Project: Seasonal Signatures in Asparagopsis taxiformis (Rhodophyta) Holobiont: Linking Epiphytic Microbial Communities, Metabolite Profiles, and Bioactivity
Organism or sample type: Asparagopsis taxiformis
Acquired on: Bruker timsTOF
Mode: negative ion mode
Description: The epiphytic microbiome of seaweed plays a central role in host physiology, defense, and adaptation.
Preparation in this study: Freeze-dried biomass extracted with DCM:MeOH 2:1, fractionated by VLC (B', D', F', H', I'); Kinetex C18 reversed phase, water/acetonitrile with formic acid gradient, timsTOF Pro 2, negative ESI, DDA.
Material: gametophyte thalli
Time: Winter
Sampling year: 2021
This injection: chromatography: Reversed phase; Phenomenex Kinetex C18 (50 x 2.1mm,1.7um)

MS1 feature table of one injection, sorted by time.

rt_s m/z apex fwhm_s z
32 418.781 2.5e4 8 -
32 420.778 2.4e4 7 -
32 396.740 2.3e4 7 -
32 181.054 1.5e4 7 -
32 197.049 1.5e4 7 -
32 322.757 1.5e4 7 -
32 224.878 1.4e4 7 -
32 402.786 1.3e4 8 -
32 332.759 1.3e4 7 -
32 318.741 1.3e4 7 -
32 320.739 1.3e4 7 -
32 286.839 1.3e4 7 -
32 404.784 1.2e4 8 -
32 224.838 1.2e4 7 -
32 394.742 1.2e4 7 -
32 234.907 1.2e4 7 -
32 334.757 1.2e4 7 -
32 328.750 1.1e4 5 -
32 416.783 1.1e4 7 -
32 414.683 1.1e4 7 -
32 340.750 1.0e4 7 -
32 342.748 9.8e3 7 -
32 304.849 9.3e3 9 -
32 354.828 9.0e3 7 -
32 486.668 8.6e3 7 -
32 488.666 8.5e3 7 -
32 422.777 8.5e3 8 -
32 314.816 7.8e3 7 -
32 284.840 7.0e3 7 -
32 412.685 6.9e3 7 -
32 416.681 6.7e3 7 -
32 288.836 6.6e3 7 -
32 316.815 6.6e3 7 -
32 290.816 6.3e3 5 -
32 222.840 6.3e3 7 -
32 538.663 6.2e3 7 -
32 302.851 6.1e3 9 -
32 484.670 6.0e3 7 -
32 536.665 5.9e3 7 -
32 310.823 5.9e3 7 -
32 228.833 5.7e3 11 -
32 346.778 5.5e3 7 -
32 452.661 5.4e3 7 -
32 418.742 5.4e3 7 -
32 356.827 5.3e3 7 -
32 416.745 5.2e3 8 -
32 252.751 5.1e3 5 -
32 302.834 4.9e3 7 -
32 400.788 4.9e3 8 -
32 250.754 4.8e3 7 -
32 414.749 4.8e3 9 -
32 540.663 4.5e3 7 -
32 306.847 4.5e3 9 -
34 346.739 5.2e4 11 -
34 344.740 1.6e4 14 -
34 334.726 7.4e3 7 -
34 120.910 6.7e3 11 -
34 118.911 6.6e3 10 -
34 256.826 5.2e3 9 -
35 178.844 6.6e4 17 -
35 180.842 6.2e4 16 -
38 292.765 4.4e3 26 -
39 448.671 8.8e3 21 -
39 444.675 7.9e3 21 -
39 526.599 4.4e3 20 -
40 446.673 1.2e4 21 -
44 230.849 5.8e3 22 -
45 360.820 4.6e3 22 -
58 201.026 4.8e3 70 -
63 217.003 3.0e4 79 -
63 174.993 5.2e3 73 -
136 222.915 4.6e3 276 -
259 464.666 9.8e3 33 -
263 466.665 1.1e4 34 -
264 126.905 1.9e5 38 -
264 294.762 1.9e4 60 -
265 292.764 1.9e4 58 -
267 290.767 7.0e3 57 -
268 296.760 6.6e3 50 -
272 476.663 1.0e4 11 -
273 474.665 5.8e3 14 -
273 478.661 5.1e3 13 -
285 318.762 7.4e3 41 -
286 320.759 2.0e4 42 -
286 322.757 2.0e4 43 -
288 242.177 6.9e3 9 -
290 324.755 7.1e3 42 -
291 328.723 7.8e3 19 -
292 326.725 7.1e3 16 -
293 330.721 4.5e3 16 -
298 414.683 5.0e3 17 -
300 654.593 4.4e3 10 -
302 181.135 1.4e5 10 1
302 652.596 1.1e4 8 -
302 650.598 1.0e4 10 -
302 648.600 5.8e3 8 -
305 178.844 6.0e3 79 -
306 180.827 1.3e4 69 -
306 184.823 1.2e4 77 -
308 182.825 2.4e4 67 -
308 180.842 5.6e3 85 -
314 228.833 6.8e3 31 -
315 370.675 1.5e5 33 1
315 480.741 1.1e4 19 1
317 372.673 2.2e5 33 1
317 160.843 1.8e5 33 -
317 498.752 1.1e5 21 1
317 158.845 9.1e4 33 -
317 162.841 8.4e4 34 -
317 280.912 4.9e4 21 1
317 496.754 3.7e4 21 -
317 502.748 3.5e4 21 1
317 497.756 3.0e4 21 -
317 226.835 4.6e3 33 -
318 368.677 3.8e4 32 1
318 376.669 3.5e4 32 1
318 239.078 2.2e4 32 -
318 279.915 1.4e4 21 -
318 495.757 8.7e3 24 -
318 416.681 4.7e3 61 -
320 420.676 4.5e3 45 -
322 418.678 6.7e3 45 -
325 498.127 5.0e3 9 -
325 440.182 4.8e3 7 -
325 500.125 4.5e3 10 -
326 418.200 6.2e4 9 1
326 157.124 1.3e4 9 -
328 236.106 3.5e4 7 1
328 221.155 1.8e4 7 1
328 315.158 5.9e3 7 -
330 293.176 9.0e4 7 1
330 220.147 4.8e3 7 -
332 492.594 4.4e4 6 1
332 490.596 2.1e4 7 -
332 496.590 1.9e4 6 -
332 309.171 5.1e3 13 -
332 488.599 4.6e3 6 -
332 498.589 4.3e3 6 -
333 277.181 1.3e4 7 1
336 452.662 1.1e4 7 -
336 454.660 7.8e3 7 -
336 450.664 7.2e3 8 -
337 498.650 5.3e3 10 -
340 398.669 1.7e4 9 -
340 402.665 1.7e4 9 -
341 400.668 2.8e4 9 -
341 524.683 1.2e4 11 1
341 522.685 8.2e3 10 -
341 396.672 4.3e3 10 -
345 530.573 6.0e4 7 1
345 528.575 2.9e4 8 1
345 534.569 2.7e4 8 1
345 526.577 5.9e3 8 -
347 540.580 6.1e4 8 1
347 538.582 4.2e4 8 1
347 536.582 1.1e4 8 -
347 544.576 1.0e4 8 -
348 219.139 1.4e4 8 -
348 524.633 5.1e3 7 -
351 623.652 2.2e4 21 -
351 448.654 1.9e4 8 -
351 446.655 1.9e4 8 -
351 450.652 6.8e3 8 -
351 606.638 6.1e3 23 -
351 444.658 5.8e3 9 -
352 624.648 7.6e4 20 1
352 621.654 6.8e3 22 -
353 622.650 2.7e4 20 -
353 628.644 2.5e4 20 1
353 406.808 1.5e4 21 1
353 608.636 6.2e3 19 -
355 544.655 5.8e4 7 1
355 542.657 3.8e4 7 1
355 540.659 1.1e4 7 -
355 541.660 1.0e4 7 -
355 548.651 9.1e3 7 -
355 604.676 5.7e3 10 -
355 482.793 5.2e3 9 1
359 494.813 6.2e3 7 -
360 195.139 2.1e4 7 1
360 239.129 6.1e3 7 -
361 171.139 7.3e3 8 -
363 565.693 6.9e3 7 -
363 567.691 5.0e3 6 -
363 563.695 4.4e3 7 -
364 194.906 4.7e3 60 -
366 312.915 5.7e3 138 -
366 510.669 4.6e3 7 -
367 122.968 7.2e3 157 -
369 277.181 2.6e5 7 1
372 460.671 1.5e4 7 -
372 458.674 1.1e4 7 -
372 462.669 1.0e4 7 -
373 206.155 5.9e3 7 -
375 590.697 9.5e3 7 1
375 588.699 6.8e3 7 1
376 235.122 2.2e4 6 1
376 221.155 1.5e4 6 1
376 328.904 5.3e3 15 -
377 694.604 1.3e4 8 1
